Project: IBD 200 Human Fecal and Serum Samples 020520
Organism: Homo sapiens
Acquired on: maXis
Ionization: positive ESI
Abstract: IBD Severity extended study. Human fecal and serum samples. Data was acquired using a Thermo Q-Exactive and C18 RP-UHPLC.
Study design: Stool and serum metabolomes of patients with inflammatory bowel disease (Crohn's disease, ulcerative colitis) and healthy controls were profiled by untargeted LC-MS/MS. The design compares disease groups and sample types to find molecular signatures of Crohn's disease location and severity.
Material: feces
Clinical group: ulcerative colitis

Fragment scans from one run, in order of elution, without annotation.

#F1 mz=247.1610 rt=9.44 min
[83.0597, 9]
[107.0568, 14]
[114.9901, 5]
[124.0856, 100]
[148.0851, 22]
[165.1129, 8]

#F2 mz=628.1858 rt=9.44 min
[73.0472, 19]
[91.0548, 7]
[149.0437, 9]
[216.9223, 7]
[223.0627, 19]
[224.0627, 11]
[225.0379, 16]
[226.0387, 6]
[266.9974, 17]
[267.2671, 6]
[281.0505, 21]
[282.0531, 10]
[285.0071, 49]
[286.0088, 10]
[299.0574, 43]
[300.0582, 9]
[319.1859, 7]
[341.0167, 11]
[355.0685, 100]
[356.0671, 29]
[357.0680, 19]
[359.0248, 35]
[360.0263, 9]
[371.0987, 14]
[429.0862, 7]
[431.0831, 7]

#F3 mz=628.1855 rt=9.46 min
[73.0449, 42]
[149.0390, 17]
[184.8847, 14]
[205.0844, 15]
[223.0616, 38]
[224.0619, 21]
[225.0337, 16]
[225.0512, 16]
[267.0016, 33]
[281.0472, 15]
[284.8087, 19]
[285.0062, 66]
[299.0641, 57]
[301.0591, 14]
[341.0151, 15]
[355.0661, 100]
[356.0746, 75]
[357.0726, 37]
[359.0271, 16]
[360.0234, 24]
[371.0970, 42]
[372.1045, 31]
[373.0894, 23]

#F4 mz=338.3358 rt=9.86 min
[67.0548, 11]
[69.0687, 86]
[71.0847, 18]
[72.0811, 9]
[79.0532, 33]
[81.0694, 54]
[83.0487, 14]
[83.0844, 100]
[86.0584, 21]
[86.0947, 7]
[91.0521, 6]
[93.0682, 52]
[95.0839, 65]
[96.0851, 9]
[97.0633, 53]
[97.0995, 67]
[98.0662, 6]
[98.1020, 6]
[100.0744, 53]
[100.1103, 7]
[107.0841, 38]
[109.0988, 43]
[111.0786, 37]
[111.1150, 21]
[114.0897, 35]
[121.0992, 53]
[123.1147, 9]
[125.0940, 24]
[128.1037, 17]
[128.1409, 8]
[135.1149, 41]
[139.1090, 18]
[149.1311, 17]
[153.1261, 5]
[163.1466, 10]
[296.3327, 9]

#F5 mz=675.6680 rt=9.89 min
[83.0858, 8]
[95.0835, 4]
[97.1007, 16]
[100.0728, 3]
[111.1163, 8]
[114.0902, 11]
[121.1000, 5]
[123.1163, 5]
[125.0956, 3]
[125.1289, 10]
[135.1164, 4]
[137.1310, 3]
[139.1078, 5]
[149.1292, 4]
[153.1198, 3]
[156.1337, 3]
[163.1461, 6]
[167.1404, 3]
[170.1530, 4]
[177.1634, 3]
[198.1838, 4]
[212.2005, 3]
[247.2404, 3]
[254.2473, 6]
[282.2794, 4]
[284.8134, 4]
[296.3341, 3]
[303.3032, 16]
[304.3044, 3]
[321.3123, 34]
[322.3148, 7]
[338.3405, 100]
[339.3411, 34]
[340.3436, 3]
[359.1660, 3]
[402.7260, 3]

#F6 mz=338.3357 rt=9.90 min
[67.0540, 19]
[69.0691, 81]
[71.0844, 29]
[72.0804, 9]
[79.0537, 29]
[81.0689, 58]
[83.0477, 12]
[83.0843, 100]
[85.1001, 16]
[86.0595, 27]
[86.0965, 12]
[91.0530, 11]
[93.0683, 60]
[95.0843, 73]
[97.0636, 62]
[97.1000, 85]
[100.0740, 57]
[100.1098, 10]
[107.0840, 50]
[109.0999, 45]
[111.0784, 35]
[111.1151, 23]
[114.0897, 43]
[121.0995, 55]
[123.1136, 14]
[125.0937, 19]
[128.1046, 19]
[135.1151, 53]
[139.1101, 20]
[149.1299, 33]
[153.1257, 9]
[163.1460, 15]
[177.1593, 11]
[296.3291, 16]
[303.3050, 12]
[338.3405, 9]

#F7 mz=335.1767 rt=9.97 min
[69.0694, 27]
[71.0843, 15]
[81.0696, 30]
[83.0846, 60]
[85.1001, 19]
[86.0597, 10]
[93.0691, 26]
[95.0838, 61]
[97.0633, 28]
[97.0994, 100]
[100.0749, 25]
[107.0843, 35]
[109.0987, 40]
[111.0786, 51]
[111.1154, 65]
[114.0892, 56]
[121.0984, 33]
[123.1145, 14]
[125.0939, 30]
[125.1303, 20]
[128.1050, 36]
[135.1150, 62]
[139.1085, 26]
[142.1207, 14]
[149.1305, 34]
[153.1253, 11]
[156.1348, 20]
[163.1448, 23]
[170.1510, 15]
[177.1635, 14]
[181.1557, 19]
[184.1661, 11]
[219.2104, 12]
[247.2392, 14]
[303.3028, 57]
[321.3140, 46]

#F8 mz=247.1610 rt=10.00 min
[83.0606, 7]
[94.9435, 5]
[107.0583, 12]
[118.9641, 4]
[124.0847, 100]
[125.0882, 8]
[148.0857, 20]

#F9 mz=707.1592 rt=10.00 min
[223.0641, 100]
[282.0477, 45]
[356.0678, 37]
[357.0688, 82]
[371.1038, 49]
[664.4551, 36]

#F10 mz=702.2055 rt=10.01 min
[80.9457, 15]
[147.0632, 19]
[207.0282, 15]
[216.9271, 18]
[223.0619, 65]
[281.0475, 29]
[283.1131, 14]
[287.0062, 13]
[297.0796, 24]
[299.0568, 66]
[300.0595, 14]
[341.0224, 15]
[355.0685, 100]
[356.0682, 53]
[357.0709, 25]
[359.0266, 22]
[360.0223, 17]
[361.0226, 15]
[371.1007, 29]
[429.0893, 39]
[430.0863, 14]
[431.0862, 17]

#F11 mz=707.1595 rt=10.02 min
[223.0638, 45]
[224.0609, 100]
[266.9910, 42]
[281.0456, 48]
[285.0050, 55]
[301.0588, 75]
[302.0565, 50]
[341.0121, 38]
[342.0008, 38]
[355.0712, 70]
[356.0671, 98]
[357.0700, 70]
[371.1017, 38]
[372.1045, 54]
[373.0951, 45]

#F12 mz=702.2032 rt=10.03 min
[73.0478, 8]
[80.9441, 6]
[167.0533, 8]
[190.8994, 7]
[191.9004, 7]
[223.0609, 29]
[225.0455, 11]
[226.0502, 6]
[226.9483, 6]
[253.1043, 6]
[281.0473, 21]
[282.0601, 6]
[285.0050, 20]
[297.0844, 14]
[298.0882, 16]
[299.0602, 32]
[300.0566, 13]
[341.0168, 17]
[342.0253, 5]
[355.0684, 100]
[356.0723, 28]
[357.0614, 11]
[358.0691, 9]
[359.0275, 19]
[360.0338, 11]
[361.0278, 9]
[371.1007, 37]
[372.1010, 14]
[373.0972, 15]
[429.0860, 11]
[431.0877, 7]
[445.1191, 8]
[446.1182, 8]

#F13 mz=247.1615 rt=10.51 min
[66.0323, 4]
[76.9312, 5]
[83.0596, 12]
[107.0599, 10]
[117.9587, 5]
[124.0854, 100]
[125.0890, 4]
[148.0851, 12]
[165.1114, 11]

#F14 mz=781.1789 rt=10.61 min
[223.0638, 4]
[283.1080, 3]
[355.0745, 12]
[356.0706, 8]
[357.0710, 7]
[371.1094, 7]
[781.1893, 100]

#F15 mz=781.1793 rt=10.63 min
[80.9482, 2]
[147.0633, 3]
[190.9001, 1]
[193.0801, 2]
[223.0648, 5]
[224.0641, 2]
[255.1201, 2]
[285.0088, 3]
[297.0784, 2]
[298.0799, 2]
[299.0607, 6]
[300.0563, 2]
[355.0678, 12]
[356.0704, 10]
[357.0666, 8]
[358.0645, 2]
[359.0300, 3]
[361.0238, 3]
[371.1017, 4]
[372.1007, 3]
[373.0948, 3]
[374.0911, 2]
[416.0411, 2]
[429.0913, 3]
[430.0920, 2]
[431.0849, 3]
[446.1180, 3]
[447.1196, 3]
[779.5002, 2]
[781.1891, 100]

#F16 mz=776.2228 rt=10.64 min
[223.0614, 40]
[224.0606, 9]
[281.0543, 17]
[283.0391, 12]
[285.0045, 14]
[287.0073, 11]
[297.0827, 12]
[298.0869, 15]
[299.0594, 95]
[301.0579, 13]
[355.0707, 100]
[356.0696, 37]
[357.0703, 22]
[359.0257, 45]
[360.0298, 22]
[371.1010, 79]
[372.0984, 23]
[373.0974, 21]
[429.0919, 39]
[430.0899, 20]
[431.1025, 24]
[432.0782, 9]
[445.1154, 11]
[503.1008, 14]
[505.1106, 11]

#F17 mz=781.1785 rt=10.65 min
[223.0613, 2]
[225.0410, 2]
[226.9508, 3]
[241.0934, 2]
[255.1205, 2]
[287.0008, 2]
[299.0668, 2]
[300.0600, 2]
[301.0631, 2]
[325.1240, 2]
[355.0707, 8]
[356.0742, 6]
[357.0664, 10]
[358.0699, 2]
[359.0286, 3]
[360.0258, 2]
[361.0320, 3]
[371.0958, 8]
[372.1132, 2]
[373.0988, 4]
[374.1026, 2]
[415.0348, 2]
[416.0332, 2]
[424.7617, 2]
[430.0976, 2]
[431.0801, 4]
[433.0815, 2]
[447.1133, 2]
[451.2251, 2]
[454.9227, 2]
[781.1896, 100]

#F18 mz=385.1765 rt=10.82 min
[80.0227, 10]
[80.9470, 62]
[82.9434, 19]
[90.9759, 22]
[95.0850, 10]
[107.9674, 12]
[115.9622, 10]
[121.0606, 9]
[123.0390, 40]
[135.1167, 9]
[137.0549, 26]
[138.0615, 10]
[163.0694, 11]
[179.0659, 9]
[181.0827, 15]
[183.0603, 13]
[184.8875, 22]
[193.0862, 9]
[195.0994, 12]
[197.0766, 12]
[197.1123, 9]
[209.0766, 13]
[237.1075, 18]
[251.1255, 13]
[253.1024, 17]
[253.1395, 12]
[255.1190, 21]
[293.1345, 8]
[295.1474, 15]
[315.1920, 11]
[329.1600, 15]
[338.3404, 18]
[383.1658, 10]
[383.2039, 32]
[383.2762, 100]
[385.1822, 42]

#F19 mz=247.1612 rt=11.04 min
[83.0592, 6]
[107.0589, 12]
[124.0851, 100]
[125.0909, 6]
[135.9673, 4]
[136.9794, 3]
[148.0848, 18]
[149.0855, 3]
[165.1125, 9]
[176.0549, 2]

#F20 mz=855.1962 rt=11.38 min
[226.9470, 8]
[299.0644, 7]
[301.0616, 5]
[355.0634, 10]
[356.0676, 18]
[357.0638, 8]
[371.0970, 8]
[373.0883, 7]
[408.8551, 5]
[430.0898, 6]
[431.0861, 6]
[855.2076, 100]

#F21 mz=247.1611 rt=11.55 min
[66.0337, 4]
[83.0591, 4]
[107.0567, 12]
[124.0848, 100]
[125.0871, 7]
[148.0839, 22]
[165.1126, 7]

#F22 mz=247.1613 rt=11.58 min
[66.0330, 9]
[80.9471, 4]
[83.0593, 12]
[107.0593, 18]
[124.0848, 100]
[125.0908, 5]
[132.9810, 2]
[148.0850, 24]
[165.1114, 7]

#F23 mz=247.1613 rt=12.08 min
[66.0335, 3]
[83.0596, 7]
[107.0580, 12]
[124.0852, 100]
[125.0880, 7]
[148.0841, 20]
[165.1111, 5]

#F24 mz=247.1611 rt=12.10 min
[66.0336, 2]
[83.0598, 8]
[107.0584, 16]
[124.0846, 100]
[125.0872, 7]
[148.0849, 21]
[165.1105, 3]

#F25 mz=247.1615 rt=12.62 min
[66.0334, 5]
[80.9471, 2]
[83.0581, 5]
[107.0588, 12]
[124.0847, 100]
[125.0877, 7]
[148.0851, 12]
[149.0826, 2]
[165.1128, 4]

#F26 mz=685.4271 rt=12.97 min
[158.9598, 4]
[216.9205, 13]
[218.9157, 5]
[226.9464, 11]
[243.9378, 4]
[685.4364, 100]

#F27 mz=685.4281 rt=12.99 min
[90.9758, 3]
[200.9463, 2]
[206.8904, 1]
[216.9221, 4]
[217.0780, 2]
[218.9218, 2]
[226.9512, 5]
[340.9453, 2]
[352.8868, 1]
[381.1792, 2]
[400.8958, 2]
[413.1344, 2]
[576.1279, 2]
[683.6095, 2]
[685.4359, 100]

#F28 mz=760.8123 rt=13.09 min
[101.0695, 18]
[158.9624, 11]
[200.9516, 8]
[216.9191, 22]
[218.9182, 11]
[226.9496, 100]
[227.9571, 10]
[282.8857, 12]
[294.9395, 6]
[352.8972, 33]
[354.8915, 6]
[362.9262, 12]
[420.8862, 22]
[422.8794, 13]
[430.9067, 5]
[486.9550, 6]
[488.8654, 6]

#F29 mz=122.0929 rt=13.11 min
[65.0371, 5]
[67.0401, 4]
[77.0375, 41]
[78.0363, 12]
[79.0534, 43]
[80.0508, 9]
[81.0676, 7]
[83.0590, 3]
[91.0523, 8]
[92.0471, 14]
[94.0619, 5]
[95.0478, 15]
[104.0463, 3]
[105.0436, 14]
[106.0634, 100]
[107.0704, 24]
[108.0748, 5]
[118.0631, 6]
[120.0786, 61]
[122.0940, 75]

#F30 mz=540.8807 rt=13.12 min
[64.9762, 7]
[132.9615, 6]
[158.9622, 5]
[200.9493, 100]
[218.9176, 12]
[226.9469, 15]
[252.8731, 6]
[283.1667, 5]

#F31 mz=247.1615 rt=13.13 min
[66.0333, 5]
[83.0595, 8]
[107.0586, 10]
[124.0850, 100]
[125.0876, 7]
[148.0852, 15]

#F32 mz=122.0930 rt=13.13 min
[65.0371, 4]
[66.0475, 3]
[77.0378, 49]
[78.0415, 8]
[79.0530, 45]
[80.0492, 10]
[89.0362, 2]
[91.0386, 4]
[91.0540, 3]
[92.0480, 16]
[94.0630, 5]
[95.0475, 18]
[103.0515, 4]
[104.0494, 4]
[105.0426, 20]
[106.0634, 100]
[107.0709, 34]
[108.0747, 4]
[120.0784, 46]
[122.0939, 49]

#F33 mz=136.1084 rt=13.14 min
[64.9263, 5]
[77.0374, 7]
[79.0537, 9]
[91.0528, 5]
[93.0662, 5]
[94.0633, 8]
[105.0440, 12]
[106.0633, 20]
[120.0799, 60]
[121.0866, 100]
[122.0960, 5]
[123.0922, 4]
[134.0929, 7]
[136.1104, 12]

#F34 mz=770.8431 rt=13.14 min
[90.9747, 4]
[158.9626, 11]
[200.9536, 3]
[216.9206, 7]
[226.9489, 100]
[227.9532, 6]
[228.9580, 3]
[294.9388, 12]
[336.9317, 3]
[362.9261, 34]
[363.9268, 3]
[404.9156, 3]
[430.9109, 21]
[431.9149, 2]
[498.9084, 3]
[566.8886, 3]
[572.8265, 3]

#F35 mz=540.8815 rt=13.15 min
[64.9775, 15]
[90.9766, 7]
[158.9585, 6]
[184.8890, 5]
[200.9506, 100]
[216.9176, 4]
[226.8751, 6]
[226.9474, 15]
[294.8623, 5]

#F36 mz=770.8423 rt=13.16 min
[90.9752, 11]
[158.9627, 8]
[200.9511, 2]
[226.9497, 100]
[227.9574, 6]
[242.9292, 3]
[294.9437, 2]
[336.9261, 2]
[362.9237, 38]
[363.9303, 2]
[430.9117, 25]
[566.8910, 2]

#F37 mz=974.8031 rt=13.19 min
[158.9616, 21]
[226.9480, 51]
[294.9351, 16]
[336.9323, 8]
[362.9244, 55]
[430.9128, 100]
[431.9066, 9]
[498.9033, 27]
[562.8604, 5]
[566.8872, 45]
[567.8889, 8]
[634.8732, 34]
[702.8588, 19]
[770.8535, 10]
[868.6902, 7]
